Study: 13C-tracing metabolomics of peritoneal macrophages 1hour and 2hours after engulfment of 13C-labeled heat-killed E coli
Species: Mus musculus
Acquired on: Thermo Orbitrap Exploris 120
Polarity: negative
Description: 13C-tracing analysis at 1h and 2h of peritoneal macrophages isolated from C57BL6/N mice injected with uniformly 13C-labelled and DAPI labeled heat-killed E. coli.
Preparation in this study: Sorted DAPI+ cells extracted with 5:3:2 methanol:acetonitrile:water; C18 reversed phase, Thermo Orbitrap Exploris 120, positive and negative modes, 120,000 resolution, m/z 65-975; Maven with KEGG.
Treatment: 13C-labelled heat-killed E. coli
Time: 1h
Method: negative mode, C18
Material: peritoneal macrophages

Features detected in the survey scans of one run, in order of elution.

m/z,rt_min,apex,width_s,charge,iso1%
641.591,2.82,1.6e5,2,-,-
585.529,2.82,1.3e5,5,-,-
823.645,2.82,1.1e5,6,-,-
711.980,2.82,1.0e5,2,-,-
369.268,2.83,5.8e5,2,-,-
367.246,2.83,4.5e5,4,-,-
509.337,2.83,3.5e5,18,-,-
97.328,2.83,1.8e5,4,-,-
674.468,2.83,1.1e5,2,-,-
612.386,2.83,9.5e4,4,-,-
635.545,2.83,2.6e5,2,1,46
341.225,2.83,2.2e5,2,-,-
167.837,2.83,1.6e5,8,-,-
156.866,2.83,1.2e5,11,-,-
396.296,2.83,1.2e5,9,-,-
341.168,2.83,1.0e5,4,-,-
564.251,2.83,9.1e4,2,-,-
773.634,2.83,8.6e4,5,-,-
91.567,2.83,7.9e4,3,-,-
687.981,2.83,1.7e5,6,-,-
823.549,2.83,1.4e5,2,-,-
313.165,2.83,1.3e5,9,-,-
458.261,2.83,1.3e5,3,-,-
306.201,2.83,1.2e5,2,-,-
801.564,2.83,1.2e5,3,-,-
343.223,2.83,9.5e4,2,-,-
698.513,2.83,9.2e4,2,-,-
443.268,2.83,9.0e4,3,-,-
782.498,2.84,2.9e5,12,-,-
665.317,2.84,1.9e5,22,-,-
822.580,2.84,1.7e5,4,-,-
737.557,2.84,1.7e5,4,-,-
845.567,2.84,1.7e5,4,-,-
121.030,2.84,1.6e5,11,-,-
366.222,2.84,1.5e5,2,-,-
127.341,2.84,1.5e5,4,-,-
821.428,2.84,1.4e5,4,-,-
101.024,2.84,1.4e5,3,-,-
700.484,2.84,1.2e5,2,-,-
369.268,2.84,5.5e5,3,-,-
